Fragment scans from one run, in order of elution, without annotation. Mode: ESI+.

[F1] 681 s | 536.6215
m/z:
97.029; 140.961; 158.964; 209.075; 254.285; 270.003; 284.333; 415.047; 453.792; 489.836; 492.543; 520.555; 533.312; 533.343; 533.614; 533.759; 533.817; 534.845
I(rel):
49; 54; 61; 56; 54; 58; 51; 63; 61; 49; 69; 72; 68; 91; 57; 57; 100; 51

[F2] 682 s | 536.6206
m/z:
188.813; 222.084; 226.960; 256.272; 268.301; 270.320; 271.315; 330.840; 334.838; 422.418; 470.324; 478.502; 489.814; 492.544; 493.552; 520.557; 533.819; 534.550
I(rel):
48; 49; 100; 42; 55; 47; 46; 43; 50; 43; 49; 45; 54; 70; 63; 44; 54; 43

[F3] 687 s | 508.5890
m/z:
158.963; 226.949; 228.227; 256.303; 265.187; 270.321; 272.930; 277.212; 284.804; 316.797; 346.786; 415.768; 447.942; 449.772; 453.796; 464.517; 467.795; 506.528
I(rel):
27; 100; 24; 40; 37; 29; 30; 27; 34; 30; 27; 27; 28; 29; 43; 28; 27; 52

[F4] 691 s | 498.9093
m/z:
141.960; 150.167; 158.962; 198.234; 226.950; 227.954; 296.988; 307.996; 320.867; 361.135; 362.924; 430.916; 434.900; 467.296; 494.547; 495.563; 496.566; 496.814
I(rel):
6; 10; 59; 9; 100; 7; 6; 6; 6; 8; 41; 7; 7; 6; 7; 33; 11; 14

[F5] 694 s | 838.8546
m/z:
158.962; 226.950; 294.939; 336.925; 350.910; 362.924; 430.915; 475.369; 498.893; 502.865; 522.403; 566.892; 567.884; 617.585; 634.875; 702.865; 703.869; 704.631
I(rel):
23; 100; 12; 8; 7; 14; 46; 9; 8; 7; 8; 31; 10; 8; 12; 32; 8; 10

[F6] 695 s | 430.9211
m/z:
90.982; 158.964; 160.896; 226.950; 227.954; 232.210; 251.127; 252.874; 294.925; 297.081; 320.864; 329.238; 412.342; 428.220; 428.307; 429.316
I(rel):
4; 27; 3; 100; 10; 4; 3; 6; 4; 3; 5; 3; 4; 5; 4; 12

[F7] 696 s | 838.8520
m/z:
158.964; 226.950; 228.955; 294.938; 362.924; 377.273; 430.911; 498.897; 499.903; 505.245; 566.883; 567.876; 568.129; 615.484; 634.872; 635.885; 702.862; 770.862
I(rel):
11; 100; 6; 11; 19; 7; 15; 8; 7; 8; 20; 10; 7; 17; 11; 7; 19; 10

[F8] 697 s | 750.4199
m/z:
158.960; 226.948; 235.134; 294.944; 362.932; 430.906; 443.869; 447.899; 570.893; 694.340; 695.330; 709.377; 710.381; 711.379; 712.381; 746.839; 747.580; 747.848
I(rel):
4; 16; 4; 5; 5; 7; 4; 8; 4; 5; 7; 100; 38; 34; 14; 8; 8; 6

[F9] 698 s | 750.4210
m/z:
204.986; 222.220; 226.950; 362.921; 363.935; 615.789; 693.355; 709.278; 709.377; 710.383; 710.588; 711.377; 712.378; 717.465; 746.848; 747.846; 748.523; 748.851
I(rel):
8; 6; 17; 6; 8; 6; 7; 6; 100; 43; 6; 43; 20; 6; 31; 16; 9; 11

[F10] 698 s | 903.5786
m/z:
137.005; 158.963; 226.950; 294.937; 301.164; 362.923; 430.911; 516.220; 566.890; 567.902; 625.267; 625.307; 634.894; 702.862; 703.845; 770.855; 773.875; 901.536
I(rel):
10; 36; 100; 25; 12; 28; 43; 9; 16; 15; 15; 10; 14; 23; 9; 31; 10; 10

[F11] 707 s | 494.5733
m/z:
158.962; 178.061; 216.926; 226.950; 268.265; 362.922; 381.793; 430.915; 448.839; 453.780; 471.807; 489.941; 491.277; 492.081; 492.552
I(rel):
24; 13; 11; 100; 15; 12; 9; 10; 10; 9; 12; 13; 15; 8; 43

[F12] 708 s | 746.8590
m/z:
200.953; 226.955; 251.067; 252.872; 273.141; 433.232; 489.342; 522.599; 655.322; 680.490; 702.909; 709.379; 709.663; 710.088; 710.379; 711.374; 742.321; 746.848
I(rel):
8; 19; 8; 10; 8; 7; 8; 10; 7; 7; 7; 100; 10; 7; 15; 9; 7; 28

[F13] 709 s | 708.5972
m/z:
158.962; 210.881; 301.167; 371.154; 381.289; 384.268; 430.907; 437.132; 467.534; 576.601; 640.582; 651.880; 662.549; 663.440; 667.584; 705.473; 706.489; 706.975
I(rel):
96; 69; 74; 48; 99; 46; 51; 45; 100; 52; 57; 46; 60; 81; 48; 73; 58; 54

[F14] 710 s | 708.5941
m/z:
147.126; 158.961; 200.962; 226.949; 233.152; 242.913; 301.173; 302.180; 355.262; 394.312; 411.951; 466.329; 466.527; 490.555; 569.387; 705.468; 706.474; 706.968
I(rel):
71; 71; 59; 100; 73; 71; 73; 64; 58; 80; 61; 88; 89; 58; 65; 61; 71; 62

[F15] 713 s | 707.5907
m/z:
91.003; 159.018; 160.022; 227.027; 301.262; 355.389; 438.307; 467.688; 477.962; 499.062; 499.129; 567.089; 571.533; 585.586; 585.730; 640.811; 647.171; 705.701
I(rel):
27; 32; 29; 100; 28; 28; 29; 33; 28; 34; 28; 38; 29; 29; 35; 28; 40; 39

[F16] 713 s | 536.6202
m/z:
130.026; 159.013; 235.992; 302.109; 321.003; 321.082; 335.052; 337.043; 363.044; 369.276; 381.910; 409.970; 431.040; 480.686; 495.697; 521.759; 534.007; 534.751
I(rel):
40; 100; 36; 39; 37; 31; 30; 43; 30; 29; 37; 39; 29; 34; 31; 29; 62; 59

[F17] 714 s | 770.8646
m/z:
91.003; 159.016; 171.140; 227.027; 228.029; 229.042; 363.048; 414.202; 417.177; 431.057; 432.063; 499.068; 500.113; 522.754; 567.077; 635.093; 636.106; 707.820
I(rel):
15; 25; 9; 100; 11; 12; 24; 9; 9; 83; 16; 47; 10; 10; 43; 32; 10; 13

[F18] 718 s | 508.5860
m/z:
108.003; 159.011; 252.963; 260.191; 298.294; 302.275; 371.291; 439.284; 441.443; 453.935; 465.176; 505.483; 505.690; 506.481; 506.723; 506.773
I(rel):
67; 75; 67; 98; 67; 82; 89; 64; 67; 71; 73; 76; 100; 75; 58; 64

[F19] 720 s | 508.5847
m/z:
159.019; 227.028; 233.881; 235.113; 251.218; 271.109; 331.343; 371.294; 417.449; 438.400; 441.364; 441.427; 482.150; 487.964; 505.448; 505.681; 506.700
I(rel):
33; 67; 27; 35; 31; 36; 100; 22; 27; 29; 29; 28; 33; 31; 26; 24; 92

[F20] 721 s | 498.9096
m/z:
159.016; 164.993; 185.963; 224.217; 227.026; 295.037; 296.039; 320.971; 358.794; 363.045; 364.052; 388.981; 431.053; 433.035; 494.742; 495.735; 496.476; 496.720
I(rel):
33; 4; 4; 4; 100; 7; 4; 5; 4; 9; 8; 7; 6; 4; 4; 12; 6; 5

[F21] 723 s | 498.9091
m/z:
159.017; 227.025; 228.027; 289.239; 295.035; 296.053; 363.042; 431.065; 455.281; 456.996; 495.731; 496.475; 496.664; 496.727
I(rel):
40; 100; 7; 5; 10; 7; 27; 8; 5; 7; 4; 6; 6; 4

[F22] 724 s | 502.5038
m/z:
159.014; 185.941; 218.989; 227.026; 228.027; 229.038; 253.961; 301.273; 301.309; 321.970; 363.045; 364.050; 429.368; 433.063; 437.283; 439.091; 500.498; 500.679
I(rel):
41; 42; 40; 89; 64; 62; 55; 40; 40; 40; 100; 73; 43; 41; 41; 40; 49; 77

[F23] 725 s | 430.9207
m/z:
91.001; 157.816; 159.018; 160.018; 175.008; 227.025; 228.029; 229.031; 252.969; 320.996; 346.399; 363.046; 365.038
I(rel):
10; 5; 19; 5; 6; 100; 6; 5; 8; 5; 6; 10; 6

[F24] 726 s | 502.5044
m/z:
227.026; 228.029; 231.001; 252.950; 271.013; 287.238; 295.054; 296.046; 301.254; 388.980; 431.036; 435.088; 436.480; 438.316; 441.460; 499.525; 500.495; 502.506
I(rel):
100; 25; 20; 19; 21; 31; 26; 25; 23; 24; 21; 21; 26; 22; 21; 19; 21; 21

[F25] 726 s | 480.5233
m/z:
95.120; 107.999; 227.024; 297.342; 463.113; 474.253; 477.701; 478.684
I(rel):
100; 65; 60; 83; 67; 62; 71; 54

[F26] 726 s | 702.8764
m/z:
140.116; 155.122; 159.016; 184.955; 205.174; 227.026; 229.026; 295.038; 363.047; 364.063; 369.131; 431.061; 432.071; 499.065; 499.125; 567.080; 587.577; 635.093
I(rel):
9; 9; 56; 8; 8; 83; 8; 22; 36; 8; 8; 100; 13; 24; 8; 28; 10; 11

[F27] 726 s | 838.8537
m/z:
159.017; 177.031; 227.027; 295.038; 363.045; 431.059; 499.067; 536.439; 567.074; 568.075; 569.094; 584.470; 635.088; 641.356; 703.096; 704.101; 771.109; 772.106
I(rel):
22; 8; 100; 19; 25; 29; 13; 7; 21; 9; 8; 8; 14; 9; 31; 8; 22; 7

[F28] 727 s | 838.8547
m/z:
159.016; 227.026; 228.035; 295.033; 299.082; 327.268; 363.049; 431.061; 496.566; 499.062; 565.325; 567.078; 569.560; 583.455; 635.092; 703.104; 755.686; 771.091
I(rel):
21; 100; 13; 10; 8; 6; 29; 36; 7; 26; 7; 27; 6; 7; 9; 35; 7; 10

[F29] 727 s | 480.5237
m/z:
116.145; 244.026; 283.271; 293.364; 346.347; 362.366; 401.143; 441.447; 464.656; 477.499; 478.701
I(rel):
69; 67; 73; 75; 83; 100; 73; 58; 73; 83; 94

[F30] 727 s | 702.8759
m/z:
159.017; 160.022; 227.026; 228.031; 270.080; 292.063; 295.039; 305.178; 363.046; 364.040; 431.057; 432.052; 481.677; 499.068; 567.076; 621.592; 635.082; 700.854
I(rel):
86; 10; 100; 18; 10; 11; 14; 10; 55; 15; 79; 15; 12; 49; 12; 14; 14; 13

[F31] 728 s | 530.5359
m/z:
91.008; 159.014; 227.025; 227.258; 252.950; 363.042; 363.075; 396.274; 403.407; 431.035; 482.680; 527.719; 528.724
I(rel):
12; 20; 100; 11; 13; 18; 13; 10; 10; 8; 12; 11; 16

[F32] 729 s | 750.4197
m/z:
106.984; 227.026; 240.238; 271.066; 312.029; 666.127; 668.230; 695.582; 703.159; 709.614; 710.617; 711.617; 711.772; 712.618; 715.202; 747.091; 748.105; 748.159
I(rel):
10; 27; 9; 10; 11; 9; 9; 15; 10; 100; 41; 46; 9; 27; 8; 33; 17; 8

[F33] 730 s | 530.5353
m/z:
91.006; 159.016; 184.952; 227.027; 229.032; 262.005; 273.226; 285.009; 403.786; 431.067; 440.456; 480.935; 489.979; 492.701; 496.495; 514.482; 527.513; 528.719
I(rel):
12; 35; 9; 100; 10; 11; 13; 10; 10; 9; 11; 10; 11; 10; 12; 12; 11; 15

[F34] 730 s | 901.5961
m/z:
227.025; 228.033; 243.010; 287.079; 345.259; 363.049; 431.057; 437.287; 453.363; 522.771; 622.550; 635.089; 646.994; 703.097; 703.146; 720.118; 771.102; 885.823
I(rel):
100; 10; 9; 9; 11; 18; 18; 9; 9; 9; 9; 21; 9; 20; 11; 10; 14; 9

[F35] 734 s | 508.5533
m/z:
135.099; 158.204; 159.017; 184.953; 227.023; 240.797; 244.303; 253.277; 260.018; 301.281; 363.047; 439.284; 449.937; 492.888; 495.437; 504.124; 505.594; 506.699
I(rel):
36; 73; 43; 53; 78; 39; 35; 47; 40; 37; 37; 42; 40; 44; 37; 37; 42; 100

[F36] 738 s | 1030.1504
m/z:
158.996; 226.986; 354.947; 362.989; 375.343; 379.970; 430.972; 432.999; 521.926; 522.686; 523.684; 523.906; 525.716; 591.359; 760.908; 771.006; 980.938; 1027.365
I(rel):
9; 16; 6; 10; 6; 7; 10; 7; 12; 100; 32; 6; 6; 7; 6; 6; 8; 7

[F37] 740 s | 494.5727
m/z:
158.990; 206.171; 226.988; 227.989; 242.960; 258.315; 293.012; 294.988; 302.879; 318.842; 329.934; 359.292; 362.985; 381.370; 381.874; 382.372; 430.988; 471.871
I(rel):
18; 7; 100; 6; 7; 7; 14; 11; 7; 7; 8; 6; 22; 5; 7; 6; 9; 9

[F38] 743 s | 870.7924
m/z:
159.016; 227.026; 254.253; 363.046; 431.061; 499.067; 500.079; 522.779; 529.092; 535.448; 539.010; 567.077; 593.476; 595.518; 635.084; 703.107; 771.170; 866.823
I(rel):
29; 100; 10; 21; 25; 24; 10; 10; 10; 10; 10; 29; 10; 12; 12; 12; 11; 21

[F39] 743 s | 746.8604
m/z:
123.142; 174.989; 227.026; 271.058; 410.882; 431.057; 448.042; 495.724; 653.563; 694.580; 709.613; 709.673; 710.620; 711.617; 711.671; 714.191; 744.836; 745.084
I(rel):
11; 7; 20; 8; 8; 7; 8; 7; 9; 7; 100; 21; 31; 18; 17; 9; 13; 17

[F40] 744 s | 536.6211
m/z:
97.118; 128.971; 158.994; 226.989; 240.295; 263.112; 347.252; 401.074; 404.994; 434.964; 449.226; 453.197; 453.858; 471.415; 490.876; 520.599; 534.450; 534.938
I(rel):
27; 30; 100; 50; 31; 29; 24; 35; 24; 28; 25; 25; 40; 26; 46; 24; 27; 25

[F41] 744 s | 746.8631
m/z:
158.990; 226.988; 238.217; 242.962; 430.978; 446.965; 472.972; 519.391; 522.689; 559.093; 616.677; 649.879; 693.461; 709.497; 710.491; 711.493; 731.944; 744.963
I(rel):
7; 25; 6; 7; 11; 9; 6; 7; 11; 7; 10; 7; 10; 100; 19; 19; 8; 9

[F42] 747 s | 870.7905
m/z:
144.074; 226.950; 244.943; 352.889; 362.343; 362.930; 430.915; 498.902; 522.608; 566.887; 593.325; 634.865; 670.834; 796.834; 830.290; 867.513; 867.685; 868.506
I(rel):
8; 100; 10; 9; 8; 10; 19; 23; 11; 29; 9; 15; 8; 8; 12; 9; 8; 11

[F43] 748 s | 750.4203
m/z:
158.961; 226.951; 693.342; 709.379; 710.383; 711.380; 712.379; 713.384; 746.830
I(rel):
4; 4; 7; 100; 42; 47; 23; 6; 4

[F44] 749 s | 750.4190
m/z:
158.962; 226.950; 653.319; 709.379; 710.383; 711.378; 712.379; 713.382; 746.845; 747.856
I(rel):
3; 10; 3; 100; 49; 54; 18; 7; 4; 4

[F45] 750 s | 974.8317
m/z:
158.962; 226.894; 226.949; 227.203; 294.936; 362.927; 430.910; 438.002; 466.534; 467.531; 537.776; 566.888; 634.870; 702.856; 770.848; 804.853; 838.832; 906.836
I(rel):
11; 7; 100; 7; 12; 41; 12; 10; 31; 8; 7; 17; 8; 15; 8; 7; 14; 8

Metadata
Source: Cyanobacteria
Acquired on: maXis
Study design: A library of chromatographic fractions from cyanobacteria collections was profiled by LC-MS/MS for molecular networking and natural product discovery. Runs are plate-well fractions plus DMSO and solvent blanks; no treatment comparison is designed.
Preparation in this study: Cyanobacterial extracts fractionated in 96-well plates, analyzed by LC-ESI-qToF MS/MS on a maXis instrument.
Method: LC-ESI-qToF MS/MS, maXis
Title: Cyanobacteria
